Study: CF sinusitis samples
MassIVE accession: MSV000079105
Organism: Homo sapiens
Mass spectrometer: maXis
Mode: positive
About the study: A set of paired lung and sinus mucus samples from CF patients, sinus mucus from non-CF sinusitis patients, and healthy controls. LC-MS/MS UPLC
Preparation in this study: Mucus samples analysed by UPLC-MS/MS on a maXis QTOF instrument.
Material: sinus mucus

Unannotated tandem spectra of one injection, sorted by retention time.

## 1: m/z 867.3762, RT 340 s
{832.9772:5%, 752.1651:5%, 745.4991:4%, 725.7059:4%, 711.2759:4%, 681.7122:4%, 672.2156:5%, 649.2469:4%, 632.7654:3%, 457.1872:3%, 456.8001:4%, 456.1744:4%, 455.1693:15%, 454.1760:30%, 453.1717:100%, 438.1968:4%, 437.2153:3%, 437.1874:4%, 325.2017:4%, 263.1332:3%, 255.1464:4%, 229.0813:4%, 179.0053:3%, 136.0730:3%, 135.0049:3%, 132.0817:4%}

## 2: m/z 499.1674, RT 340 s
{478.8076:32%, 472.1871:31%, 471.1866:76%, 453.1573:47%, 443.3528:33%, 440.5037:37%, 438.1978:59%, 437.1951:100%, 436.8064:30%, 375.1953:31%, 365.0958:51%, 364.8894:30%, 358.9037:33%, 358.8547:29%, 350.8816:40%, 340.0939:34%, 337.1933:32%, 336.8900:29%, 295.0831:80%, 275.0552:30%, 260.0691:30%, 251.0653:30%, 235.0569:33%, 233.0528:54%, 231.0298:53%, 207.1009:28%, 185.0132:67%, 184.0733:28%, 177.0086:33%, 169.9861:33%, 159.0793:29%, 146.0319:29%, 143.0018:85%, 140.9902:31%, 124.9890:53%, 119.0881:31%}

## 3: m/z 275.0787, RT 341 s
{269.9172:20%, 261.9111:31%, 253.0108:17%, 252.9292:18%, 251.0589:23%, 249.0133:27%, 241.9353:20%, 240.9395:35%, 236.0879:18%, 233.0496:19%, 232.9308:30%, 230.9600:18%, 230.9331:23%, 218.9630:17%, 214.9211:17%, 213.8920:18%, 212.9501:17%, 204.9232:17%, 199.0833:18%, 195.9117:17%, 195.0129:19%, 186.9275:20%, 183.9140:22%, 180.9498:29%, 178.0528:19%, 174.9466:21%, 169.0498:39%, 156.0418:20%, 152.9546:36%, 135.0810:100%, 132.0589:21%, 126.9743:21%, 124.9939:18%, 119.0857:27%, 111.9780:18%, 107.0888:27%}

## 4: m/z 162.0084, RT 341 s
{158.9689:34%, 154.9546:36%, 152.9568:42%, 149.1217:36%, 148.1052:18%, 147.0896:45%, 146.0821:55%, 145.9502:14%, 143.0102:21%, 142.9830:58%, 142.8983:38%, 141.1362:21%, 140.0271:36%, 135.1714:10%, 135.1089:44%, 134.9436:47%, 134.1012:47%, 133.9816:100%, 124.9751:53%, 122.0203:58%, 121.0965:14%, 117.0680:27%, 116.9345:19%, 115.9981:37%, 115.9681:58%, 106.9641:48%, 97.9888:31%, 97.9632:44%, 88.9538:43%}

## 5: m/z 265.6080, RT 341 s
{256.9776:26%, 251.0494:20%, 241.1187:22%, 236.9832:23%, 222.9300:19%, 214.0755:18%, 203.9139:19%, 200.9252:19%, 191.0337:19%, 188.9219:24%, 185.0180:19%, 183.0352:24%, 181.0731:43%, 180.9500:32%, 178.0588:24%, 177.0862:39%, 177.0033:20%, 169.0537:83%, 160.0472:21%, 158.9977:18%, 156.0615:19%, 156.0416:23%, 155.0017:22%, 154.0482:29%, 147.0414:35%, 143.0030:35%, 136.9916:20%, 136.0498:18%, 135.0798:100%, 133.0097:27%, 131.0021:19%, 119.0890:24%, 112.9891:19%, 110.9759:43%, 107.0859:38%, 98.9765:19%}

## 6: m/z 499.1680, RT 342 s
{489.1974:14%, 439.3390:15%, 438.2057:35%, 437.1957:100%, 436.1162:16%, 434.3516:15%, 417.8417:19%, 415.5017:14%, 411.0593:13%, 410.3374:13%, 400.8304:13%, 390.8327:13%, 385.8518:14%, 382.8825:13%, 377.8870:15%, 373.3087:15%, 368.8959:16%, 365.0921:19%, 354.8358:15%, 344.1801:14%, 338.1149:14%, 319.1006:15%, 316.9250:12%, 277.0835:26%, 269.0710:13%, 259.0647:14%, 257.0765:15%, 251.0554:14%, 239.9705:13%, 208.0472:16%, 199.1423:15%, 185.0145:12%, 143.0007:14%, 141.0629:15%, 140.1496:17%, 124.9925:13%}

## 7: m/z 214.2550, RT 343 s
{214.2560:52%, 208.0988:31%, 200.9426:34%, 194.9035:27%, 192.9562:16%, 191.9402:51%, 187.9138:43%, 182.9329:11%, 176.9106:40%, 160.9170:28%, 156.9596:63%, 155.9248:34%, 154.1702:19%, 152.9544:22%, 147.0534:47%, 144.9086:42%, 138.9541:32%, 134.9434:25%, 133.9801:100%, 129.1205:38%, 128.9713:45%, 125.9828:48%, 124.9751:58%, 119.0835:32%, 117.9352:47%, 117.0055:60%, 116.9280:42%, 115.9698:54%, 106.9497:37%}

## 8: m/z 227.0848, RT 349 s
{225.0806:43%, 223.9474:65%, 210.1134:76%, 201.9437:65%, 200.9523:59%, 196.9214:43%, 193.9610:43%, 192.8511:51%, 191.9466:100%, 187.9657:46%, 183.9545:62%, 182.9342:48%, 173.9320:52%, 169.9835:45%, 165.9469:56%, 164.9281:67%, 162.0044:49%, 160.9700:45%, 156.9778:61%, 156.9379:43%, 145.9598:57%, 143.9962:48%, 142.9816:40%, 140.9612:42%, 135.0819:92%, 124.9916:49%, 123.0381:46%, 123.0116:41%, 120.0345:52%, 110.9757:42%, 107.0844:42%, 105.0727:45%, 102.0168:61%, 101.9503:44%, 97.9849:80%, 96.0306:42%}

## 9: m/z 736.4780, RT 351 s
{692.6786:15%, 666.8188:22%, 665.2984:14%, 645.0296:14%, 629.7452:16%, 629.2709:27%, 594.7460:18%, 590.7679:14%, 588.7235:14%, 585.2711:23%, 583.0392:22%, 572.7435:26%, 551.2305:14%, 534.7859:16%, 534.2522:21%, 533.7922:17%, 532.7766:19%, 525.2695:20%, 521.7950:14%, 443.8516:16%, 439.1972:22%, 438.2008:39%, 437.9468:17%, 437.1985:100%, 426.2477:16%, 398.0739:18%, 388.1971:14%, 358.1802:15%, 342.9848:19%, 341.2473:14%, 329.9311:16%, 322.2832:15%, 322.1617:15%, 278.9406:20%, 270.9776:18%, 206.0769:19%}

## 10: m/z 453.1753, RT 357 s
{451.2140:100%, 449.2010:12%, 434.8744:12%, 433.8665:13%, 418.8623:14%, 417.9515:12%, 407.8457:12%, 405.1813:13%, 390.2663:12%, 387.9736:13%, 370.8857:12%, 362.1081:13%, 361.2036:13%, 360.8443:13%, 358.3685:16%, 353.6783:14%, 353.1770:11%, 352.8748:19%, 346.8473:13%, 341.8763:12%, 339.0707:12%, 332.9238:13%, 328.9341:14%, 328.3857:12%, 327.2470:14%, 319.8974:12%, 316.8541:13%, 312.9200:15%, 310.9086:14%, 291.8640:15%, 285.9106:12%, 264.9085:15%, 262.8750:18%, 254.8699:11%, 133.0878:14%, 120.0825:13%}

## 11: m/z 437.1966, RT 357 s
{437.1923:100%, 427.7899:11%, 422.8073:12%, 409.1530:12%, 380.2274:11%, 374.8908:10%, 370.8671:11%, 364.8742:11%, 360.8557:11%, 359.3525:16%, 357.9618:13%, 353.0835:13%, 346.0805:13%, 344.9189:14%, 331.8969:15%, 331.8498:14%, 326.2253:12%, 324.8680:10%, 320.8307:10%, 315.8665:11%, 303.1242:31%, 300.8954:13%, 297.8994:14%, 289.0048:10%, 287.0998:11%, 264.2805:15%, 261.8692:11%, 249.8557:12%, 242.9424:10%, 236.1292:12%, 228.1395:12%, 195.9646:11%, 177.0350:11%, 166.0648:10%, 118.0109:13%, 107.0918:12%}

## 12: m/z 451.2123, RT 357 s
{451.2146:100%, 414.8610:7%, 398.9917:9%, 393.8563:7%, 390.3725:10%, 388.8797:7%, 384.1570:8%, 374.8792:8%, 370.8807:6%, 368.8309:7%, 366.8957:8%, 364.3574:8%, 353.8805:8%, 352.8816:6%, 350.8842:6%, 345.1370:7%, 343.1360:6%, 336.8937:9%, 334.8775:6%, 330.8788:7%, 323.2235:8%, 322.8730:10%, 317.1403:8%, 316.8789:9%, 313.1382:10%, 312.9798:7%, 307.8988:8%, 303.1203:8%, 263.8568:8%, 256.8883:10%, 254.9303:7%, 214.9120:8%, 195.0574:6%, 139.1101:9%, 115.9681:7%, 109.0989:10%}

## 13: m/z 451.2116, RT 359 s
{451.2102:100%, 441.7284:9%, 411.0190:9%, 408.0064:8%, 404.8528:7%, 401.8591:5%, 387.1704:7%, 379.8627:6%, 370.8838:8%, 370.1431:7%, 367.2007:8%, 355.1020:8%, 354.8791:7%, 353.8748:7%, 352.9975:5%, 352.8703:10%, 347.1550:6%, 342.2333:8%, 341.1260:6%, 334.8839:8%, 334.8548:6%, 333.8213:9%, 328.3424:6%, 324.2871:10%, 318.8665:8%, 317.1372:9%, 309.8611:8%, 303.1158:13%, 300.8712:10%, 296.9178:8%, 294.3240:6%, 274.8935:7%, 270.8695:6%, 200.0251:7%, 190.9268:5%, 162.9507:5%}

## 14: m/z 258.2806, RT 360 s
{258.2828:19%, 256.3008:100%, 254.9589:14%, 252.9545:14%, 245.1280:15%, 241.1033:15%, 240.2635:33%, 238.8988:15%, 236.9479:68%, 234.9399:30%, 233.9415:20%, 232.9380:20%, 230.9467:16%, 218.9311:28%, 216.9268:13%, 213.9261:13%, 212.9196:29%, 210.9674:16%, 202.1163:14%, 201.9409:15%, 200.9283:27%, 197.9841:13%, 196.9549:16%, 194.9167:17%, 192.9620:17%, 186.9085:14%, 178.9414:16%, 176.9371:14%, 154.9967:18%, 154.9372:21%, 146.9617:13%, 135.0858:17%, 134.9378:15%, 118.9217:15%, 112.9933:20%, 110.9778:14%}

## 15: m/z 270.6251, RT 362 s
{262.9557:24%, 257.0287:34%, 254.0096:28%, 252.0658:26%, 247.1200:31%, 246.9886:31%, 246.9574:38%, 240.9488:29%, 238.8927:26%, 230.9322:25%, 229.0452:26%, 228.9797:30%, 228.9277:29%, 226.0132:28%, 219.1044:24%, 210.9646:44%, 210.0153:28%, 206.9349:50%, 203.9141:33%, 202.0427:26%, 201.9494:25%, 201.0623:29%, 193.9638:25%, 192.9550:58%, 187.1507:38%, 177.9631:24%, 177.0059:34%, 162.9507:33%, 162.0095:34%, 154.9050:31%, 146.1089:24%, 136.9312:100%, 134.9771:24%, 117.9989:28%, 117.9374:31%, 110.9726:32%}

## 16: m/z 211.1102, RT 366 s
{206.8948:39%, 198.9092:25%, 195.1742:24%, 194.9064:78%, 186.9629:36%, 183.9734:54%, 183.0971:39%, 183.0433:23%, 182.8414:30%, 176.9847:49%, 176.8921:35%, 172.9617:23%, 170.9605:85%, 164.9639:49%, 163.9121:35%, 160.9120:27%, 158.9711:33%, 156.8631:7%, 145.9550:39%, 142.9851:100%, 142.9673:36%, 142.0811:33%, 140.9606:27%, 134.9424:42%, 133.9778:44%, 125.0863:21%, 124.9640:25%, 122.9543:41%, 120.9980:41%, 120.9542:36%, 116.9322:40%, 106.9600:29%, 98.9842:73%, 97.9603:65%, 88.9510:46%}

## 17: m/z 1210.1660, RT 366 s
{1102.5267:11%, 1035.6403:18%, 1016.1600:19%, 1010.0472:14%, 994.5350:10%, 977.5865:8%, 945.0318:8%, 944.0013:9%, 694.1670:18%, 489.1930:8%, 437.1975:12%, 330.1877:15%, 308.1698:22%, 307.1645:14%, 303.0811:5%, 295.7290:5%, 291.7960:7%, 291.1471:14%, 290.1577:43%, 289.9089:10%, 289.1548:100%, 287.2077:16%, 233.0930:9%}

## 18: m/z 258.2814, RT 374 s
{254.9654:18%, 252.9440:18%, 252.9070:14%, 248.9447:17%, 242.0994:17%, 236.9508:72%, 234.9438:38%, 230.9375:18%, 229.9346:23%, 221.9594:15%, 220.9436:14%, 218.9355:62%, 217.9335:13%, 216.9253:55%, 212.9268:15%, 210.9739:14%, 210.9190:17%, 200.9268:100%, 198.9212:32%, 194.9090:37%, 192.9623:18%, 182.9167:15%, 181.0508:16%, 179.9732:23%, 174.9572:22%, 172.9570:17%, 170.9631:23%, 158.9304:14%, 154.9418:37%, 154.0319:17%, 152.9568:18%, 150.1345:17%, 147.9211:14%, 136.9320:19%, 118.9214:47%, 100.9202:15%}

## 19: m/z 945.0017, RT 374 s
{945.0123:38%, 943.2401:29%, 941.5416:64%, 940.6014:40%, 937.2961:22%, 922.8448:34%, 825.6984:69%, 800.6374:78%, 794.7747:84%, 794.6064:79%, 786.7214:33%, 779.6202:74%, 766.9358:53%, 731.9222:97%, 603.3629:60%, 488.9950:17%, 405.2454:100%, 386.2037:76%, 366.2022:97%, 322.1796:81%, 315.1595:66%, 274.0923:83%, 229.0844:31%, 204.1330:100%, 193.0861:67%}

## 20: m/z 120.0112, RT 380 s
{116.9302:100%, 107.0712:50%, 106.0661:66%}

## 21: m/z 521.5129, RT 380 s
{507.9720:12%, 507.4787:11%, 505.2619:11%, 501.9703:11%, 498.4947:21%, 492.8401:13%, 481.2276:10%, 479.0994:10%, 478.8076:10%, 477.4324:14%, 476.2435:19%, 468.7878:12%, 464.9262:15%, 457.9620:12%, 457.2298:10%, 452.2262:12%, 445.7993:11%, 441.8288:10%, 438.7927:13%, 433.1952:10%, 420.3310:10%, 411.0351:11%, 402.8331:11%, 400.8742:10%, 371.2428:13%, 339.2986:16%, 324.8895:15%, 321.2015:11%, 290.1292:10%, 229.9678:11%, 226.9566:12%, 209.0531:12%, 185.0881:11%, 184.2218:12%, 184.0741:100%, 119.0857:15%}

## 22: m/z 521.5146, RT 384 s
{518.4997:25%, 514.1087:39%, 507.4984:63%, 505.3424:25%, 504.3431:45%, 498.4899:23%, 498.2717:34%, 489.9769:32%, 477.5673:35%, 476.7934:26%, 469.0076:33%, 463.1685:22%, 459.2815:31%, 458.8015:29%, 451.4943:49%, 451.1645:22%, 447.9154:37%, 443.3780:28%, 442.4816:25%, 438.7969:25%, 436.8272:28%, 434.8744:26%, 430.5193:44%, 428.8320:25%, 424.4663:30%, 415.3638:33%, 414.9867:34%, 406.9338:22%, 388.8391:28%, 341.2253:34%, 340.2995:26%, 339.3018:27%, 195.0657:26%, 188.0312:42%, 184.0771:100%, 104.1087:97%}

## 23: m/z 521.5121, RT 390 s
{518.8487:71%, 499.0050:100%, 498.4894:64%, 485.1517:58%, 481.2887:83%, 480.8129:55%, 480.4901:88%, 480.1411:68%, 474.8240:63%, 470.6857:74%, 462.3080:74%, 460.2093:76%, 458.3454:54%, 451.2914:54%, 444.0403:74%, 443.8516:70%, 441.0552:71%, 426.8437:86%, 424.9749:71%, 424.4782:67%, 422.8319:68%, 418.3381:87%, 411.1602:62%, 408.3643:71%, 400.8145:67%, 387.8599:55%, 386.9355:67%, 370.1469:68%, 345.9398:54%, 324.7460:61%, 317.2475:64%, 307.1450:64%, 301.1578:72%, 231.0163:80%, 225.0567:67%, 184.0814:58%}

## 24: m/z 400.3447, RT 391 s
{381.9952:46%, 380.2274:54%, 378.8936:49%, 359.8847:64%, 359.3790:48%, 358.8510:50%, 356.8793:42%, 350.8619:43%, 343.1949:51%, 341.2682:100%, 339.0267:53%, 338.9204:58%, 331.8860:44%, 330.9006:50%, 303.1920:56%, 295.1919:54%, 291.9082:54%, 289.8885:54%, 284.8650:52%, 275.9306:48%, 257.2585:47%, 255.8845:54%, 239.2373:45%, 237.2314:51%, 232.0823:70%, 231.1978:46%, 224.9194:47%, 203.9084:45%, 163.0193:44%, 145.1051:43%, 144.1030:100%, 138.1470:44%, 135.0072:49%, 129.1024:45%, 123.0417:62%, 117.0141:54%}

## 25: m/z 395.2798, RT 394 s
{395.2802:70%, 386.8885:46%, 379.8937:43%, 372.8513:40%, 363.3969:58%, 361.8885:50%, 359.8545:52%, 356.8781:97%, 354.8958:100%, 351.3765:40%, 350.0385:40%, 338.8728:39%, 338.0893:36%, 337.8844:38%, 327.8882:89%, 325.2052:35%, 322.3904:39%, 320.8878:59%, 314.9122:49%, 313.8677:52%, 313.1981:37%, 312.8707:41%, 298.8998:42%, 295.2090:49%, 292.9088:36%, 264.2611:44%, 253.8701:40%, 252.8057:35%, 245.1280:50%, 236.9556:77%, 230.9285:59%, 212.9123:47%, 204.9357:50%, 167.0409:39%, 139.0069:51%, 127.1246:50%}

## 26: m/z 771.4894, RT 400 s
{771.4974:100%, 769.5836:11%, 768.3750:13%, 752.2087:12%, 738.9277:13%, 712.0989:17%, 696.7334:14%, 691.7151:16%, 688.7139:12%, 686.7202:19%, 684.9794:17%, 681.9720:15%, 659.0403:14%, 658.8410:7%, 655.5604:5%, 644.6708:13%, 644.3373:13%, 640.2166:21%, 631.1144:17%, 628.5372:17%, 627.5247:17%, 627.1260:9%, 619.7913:14%, 565.8865:9%, 528.2522:20%, 510.8063:18%, 502.3360:22%, 480.3505:13%, 471.8479:12%, 427.1974:22%, 361.2716:13%, 344.1542:6%, 188.1049:23%, 185.0731:17%, 184.0750:93%, 121.0659:16%}

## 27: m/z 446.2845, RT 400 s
{437.1850:92%, 427.9505:58%, 427.8434:75%, 419.1871:85%, 419.1526:61%, 417.3170:67%, 415.8506:53%, 414.8448:61%, 413.1966:68%, 409.8578:71%, 404.7607:63%, 402.1914:54%, 401.1652:67%, 387.2801:63%, 385.8870:71%, 384.8517:63%, 383.1508:54%, 378.8548:79%, 376.8779:60%, 365.1434:52%, 364.9236:58%, 362.8849:100%, 359.1941:57%, 339.8701:67%, 328.8294:73%, 325.2088:61%, 325.0940:68%, 322.2082:57%, 311.8401:95%, 298.8620:73%, 226.9027:52%, 223.9623:61%, 218.0599:58%, 177.1092:61%, 127.0191:75%, 117.0077:65%}

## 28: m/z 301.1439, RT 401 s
{299.3542:29%, 299.2337:20%, 295.3424:46%, 280.9485:11%, 279.1467:14%, 276.9266:65%, 269.9237:52%, 268.9110:65%, 265.0122:59%, 263.8633:31%, 261.9111:39%, 258.9082:43%, 257.8973:38%, 256.8819:66%, 248.9442:38%, 241.8889:30%, 240.0969:34%, 239.9304:37%, 230.9527:46%, 230.9301:46%, 228.9458:40%, 224.9135:41%, 218.9153:51%, 200.9269:40%, 198.9092:36%, 196.9074:24%, 194.9129:100%, 190.9543:36%, 179.1039:46%, 170.9345:51%, 155.0983:47%, 152.9470:14%, 140.9164:28%, 133.1061:36%}

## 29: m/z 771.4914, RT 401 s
{771.4888:100%, 757.0471:7%, 736.9057:9%, 727.8090:8%, 714.9589:20%, 710.5277:14%, 708.2272:10%, 687.7115:16%, 674.3380:17%, 655.7286:21%, 643.7110:15%, 642.7722:25%, 640.7555:13%, 640.2971:12%, 632.7604:9%, 628.5472:13%, 627.7491:16%, 620.6140:15%, 617.7368:21%, 602.7568:17%, 595.3820:22%, 594.7363:14%, 591.3872:13%, 590.7872:13%, 583.7362:26%, 582.7557:22%, 563.5454:14%, 522.8093:19%, 498.8050:15%, 481.2625:8%, 268.1674:17%, 243.9516:18%, 218.0834:5%, 184.0762:33%, 157.8367:2%, 146.0872:23%}

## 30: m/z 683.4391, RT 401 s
{683.4385:100%, 672.4736:6%, 666.5104:6%, 661.7969:11%, 640.2820:7%, 639.2853:7%, 622.0279:9%, 615.4240:13%, 602.0974:10%, 598.7667:6%, 552.7876:8%, 546.8516:7%, 546.7725:6%, 544.8383:7%, 536.2597:7%, 530.7939:10%, 524.7496:8%, 523.8519:7%, 523.7653:8%, 508.5329:11%, 496.8068:8%, 461.1320:10%, 460.8286:8%, 419.8008:7%, 406.2155:7%, 400.8025:10%, 395.2675:7%, 370.3001:8%, 353.2031:8%, 335.1280:6%, 303.0465:12%, 288.9203:7%, 248.7715:8%, 244.1288:12%, 235.1241:11%, 140.9164:9%}

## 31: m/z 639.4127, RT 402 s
{639.4135:100%, 637.4147:7%, 636.7416:5%, 636.4002:10%, 627.5247:5%, 595.7754:8%, 589.4915:4%, 581.7136:7%, 575.7624:6%, 556.7814:4%, 553.7706:8%, 550.7820:6%, 538.7466:4%, 536.8267:5%, 532.8271:6%, 530.8260:8%, 528.2385:6%, 522.8138:5%, 499.2362:7%, 497.2460:9%, 496.8201:6%, 494.8303:7%, 491.2509:7%, 489.3339:9%, 483.7062:6%, 480.7824:4%, 478.8555:8%, 470.7764:11%, 455.8265:3%, 452.8740:3%, 437.1975:7%, 426.8437:7%, 365.1442:8%, 337.2079:8%, 172.1518:8%, 104.1059:9%}

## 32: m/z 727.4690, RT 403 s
{727.4692:100%, 725.5752:38%, 722.5140:24%, 703.3893:26%, 671.7358:27%, 670.5139:32%, 668.4952:40%, 661.7765:44%, 652.7202:26%, 648.9326:35%, 647.7113:44%, 636.5659:30%, 635.7778:46%, 633.7420:36%, 618.7661:30%, 595.2703:41%, 594.7703:27%, 585.8056:23%, 580.7971:38%, 572.3625:43%, 546.2886:44%, 538.4329:38%, 529.2224:31%, 528.2933:54%, 524.7496:34%, 523.8154:31%, 522.4180:44%, 505.0562:27%, 438.1968:44%, 358.0220:29%, 339.2869:32%, 301.1371:39%, 261.2255:33%, 184.0727:43%, 134.0861:57%, 129.1001:41%}

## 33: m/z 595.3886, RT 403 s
{595.3870:100%, 592.8594:6%, 592.2926:6%, 552.7736:3%, 544.7872:9%, 534.7629:9%, 532.7995:6%, 524.4761:11%, 524.2938:9%, 517.8111:8%, 516.8062:5%, 506.8333:6%, 489.3207:6%, 482.7875:9%, 480.8042:9%, 480.5119:6%, 475.3127:8%, 472.8687:7%, 457.1064:16%, 456.8383:6%, 452.8232:7%, 447.2628:13%, 440.8588:9%, 436.8730:9%, 418.8675:8%, 407.2029:6%, 406.8535:6%, 376.9127:5%, 334.1850:9%, 318.1414:10%, 294.2250:8%, 293.1268:8%, 278.8741:3%, 276.9995:8%, 197.0806:6%, 128.9532:11%}

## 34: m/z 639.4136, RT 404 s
{639.4117:100%, 637.6158:6%, 625.0892:6%, 619.3851:9%, 552.7595:5%, 550.4458:6%, 547.2147:7%, 546.8516:11%, 546.8051:3%, 530.8672:7%, 530.7618:6%, 524.7815:6%, 514.7903:8%, 512.8414:8%, 507.4025:6%, 495.3263:7%, 488.5022:6%, 475.8031:3%, 411.9071:10%, 409.0081:3%, 393.9590:8%, 383.2253:8%, 365.2963:7%, 329.2048:5%, 184.0895:10%, 178.1118:8%}

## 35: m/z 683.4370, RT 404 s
{683.4319:100%, 680.3774:19%, 636.7617:18%, 628.0833:11%, 621.0901:15%, 610.7426:14%, 603.2309:15%, 600.7845:14%, 587.1793:14%, 586.8176:8%, 586.7791:10%, 580.7924:18%, 576.7991:16%, 574.7839:12%, 571.7485:19%, 567.2319:15%, 564.8171:13%, 558.9626:22%, 558.7556:11%, 548.7661:17%, 544.2949:18%, 543.2600:18%, 541.5589:24%, 538.3264:25%, 528.7875:14%, 524.7451:10%, 467.2636:13%, 426.3586:18%, 405.7503:15%, 380.3632:11%, 374.9563:15%, 373.8203:8%, 360.8481:14%, 342.2260:23%, 302.1394:13%, 147.0438:20%}

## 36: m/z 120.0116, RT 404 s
{118.0844:64%, 116.9340:57%, 106.0680:100%}

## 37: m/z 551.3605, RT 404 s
{551.3634:100%, 548.1415:6%, 546.8190:7%, 529.8131:8%, 519.3157:6%, 510.7928:7%, 509.9970:6%, 509.1703:11%, 492.8136:6%, 488.1371:10%, 478.8163:7%, 466.8292:6%, 465.2310:7%, 463.2798:11%, 462.8430:8%, 459.8123:8%, 454.5018:7%, 444.2648:6%, 437.1808:7%, 430.8869:7%, 394.8720:7%, 383.2292:7%, 383.0072:6%, 375.8895:10%, 371.8950:9%, 354.2999:9%, 351.1863:10%, 350.8805:8%, 347.1513:9%, 341.2951:8%, 334.8585:9%, 249.1138:11%, 227.2026:10%, 184.0733:6%, 137.0917:6%, 115.9595:8%}

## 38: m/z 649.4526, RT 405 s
{649.4549:100%, 645.8284:2%, 644.7365:2%, 616.3575:3%, 614.3482:2%, 609.9215:5%, 605.1583:3%, 584.7897:5%, 575.2611:5%, 563.0400:4%, 561.3224:3%, 558.8026:3%, 543.2415:6%, 541.2394:5%, 536.7898:3%, 535.8265:3%, 527.2281:4%, 522.4589:6%, 518.8215:3%, 505.8347:3%, 502.8044:5%, 479.8533:5%, 435.5179:5%, 424.8149:4%, 402.8451:4%, 398.8603:4%, 381.3575:3%, 279.1567:4%, 269.1853:7%, 241.0971:7%, 184.0733:4%, 134.0861:6%, 133.0854:5%, 120.0759:7%}

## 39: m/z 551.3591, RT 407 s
{551.3619:100%, 549.4003:9%, 549.3491:8%, 548.3839:9%, 507.1649:6%, 504.2961:6%, 500.1171:8%, 490.8275:9%, 477.8195:9%, 468.8826:6%, 466.8163:6%, 457.8300:7%, 456.8298:7%, 452.8697:7%, 445.8160:8%, 442.9799:9%, 433.8167:5%, 428.8814:7%, 426.3463:7%, 425.2047:10%, 420.8208:6%, 401.8591:11%, 401.8032:6%, 396.7884:11%, 383.8801:8%, 382.3142:8%, 354.8733:6%, 342.8706:6%, 318.8979:7%, 309.1433:7%, 269.1298:6%, 264.2740:8%, 263.2010:7%, 230.9164:11%, 217.1175:6%, 166.0905:7%}

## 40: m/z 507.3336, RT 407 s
{507.3328:100%, 497.8054:11%, 480.2065:12%, 476.8499:10%, 463.2028:11%, 446.8504:10%, 444.8123:10%, 438.5218:11%, 433.1289:10%, 421.2210:12%, 415.0921:15%, 412.8690:10%, 400.8503:12%, 400.8145:10%, 395.8217:13%, 392.8537:12%, 381.8318:15%, 372.8820:15%, 365.3039:11%, 352.9339:10%, 352.8701:11%, 350.8730:10%, 327.8990:10%, 324.0219:13%, 323.2271:11%, 322.8985:9%, 316.8506:10%, 314.2133:12%, 313.2017:13%, 305.2053:10%, 296.8732:10%, 290.9433:10%, 195.0074:11%, 184.0787:14%, 182.9948:10%, 134.9447:11%}
